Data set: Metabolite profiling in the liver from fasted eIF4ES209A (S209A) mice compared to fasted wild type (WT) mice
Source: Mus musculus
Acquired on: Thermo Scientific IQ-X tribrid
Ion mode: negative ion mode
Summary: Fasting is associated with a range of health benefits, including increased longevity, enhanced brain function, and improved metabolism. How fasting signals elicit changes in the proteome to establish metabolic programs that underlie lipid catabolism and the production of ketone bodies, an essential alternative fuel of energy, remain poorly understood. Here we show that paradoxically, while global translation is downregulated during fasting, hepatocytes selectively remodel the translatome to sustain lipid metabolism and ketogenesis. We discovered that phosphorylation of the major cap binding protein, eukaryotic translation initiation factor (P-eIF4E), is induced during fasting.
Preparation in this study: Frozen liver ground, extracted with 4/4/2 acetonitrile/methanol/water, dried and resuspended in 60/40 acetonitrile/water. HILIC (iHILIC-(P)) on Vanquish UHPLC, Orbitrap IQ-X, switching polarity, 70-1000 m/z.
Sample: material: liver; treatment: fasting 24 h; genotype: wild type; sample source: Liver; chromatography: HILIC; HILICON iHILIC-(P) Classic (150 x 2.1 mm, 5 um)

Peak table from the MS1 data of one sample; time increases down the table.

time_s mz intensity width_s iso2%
365 240.038 1.3e4 6 -
366 75.009 2.0e5 12 -
366 327.057 4.9e4 11 -
366 142.051 3.3e4 50 -
368 278.057 1.4e5 8 -
368 313.024 5.6e4 8 -
368 299.064 4.7e4 9 -
368 274.130 2.4e4 11 -
368 271.067 1.9e4 6 -
368 356.120 1.6e4 9 -
371 306.077 1.1e5 9 -
371 152.535 6.7e4 11 -
371 211.002 5.8e4 9 -
371 294.065 5.2e4 8 -
371 125.900 4.8e4 17 -
371 420.145 3.1e4 9 -
371 114.052 2.1e4 11 -
371 315.057 2.0e4 8 -
371 373.083 1.5e4 9 -
371 116.960 1.3e4 55 -
372 87.045 9.5e4 12 -
372 131.035 7.9e4 15 -
372 91.030 5.5e4 32 -
372 168.078 4.2e4 12 -
372 303.059 3.1e4 8 -
372 207.051 2.5e4 8 -
372 240.110 1.5e4 8 -
372 338.052 1.4e4 9 -
372 565.176 1.4e4 6 -
374 94.981 2.0e5 43 -
374 93.001 7.6e4 38 -
374 144.007 5.2e4 11 -
374 450.113 4.3e4 8 -
374 164.058 3.8e4 9 -
374 376.082 3.5e4 14 -
374 253.086 3.0e4 53 -
374 149.046 2.8e4 8 -
374 190.055 2.3e4 8 -
374 150.042 1.4e4 8 -
374 286.130 1.4e4 8 -
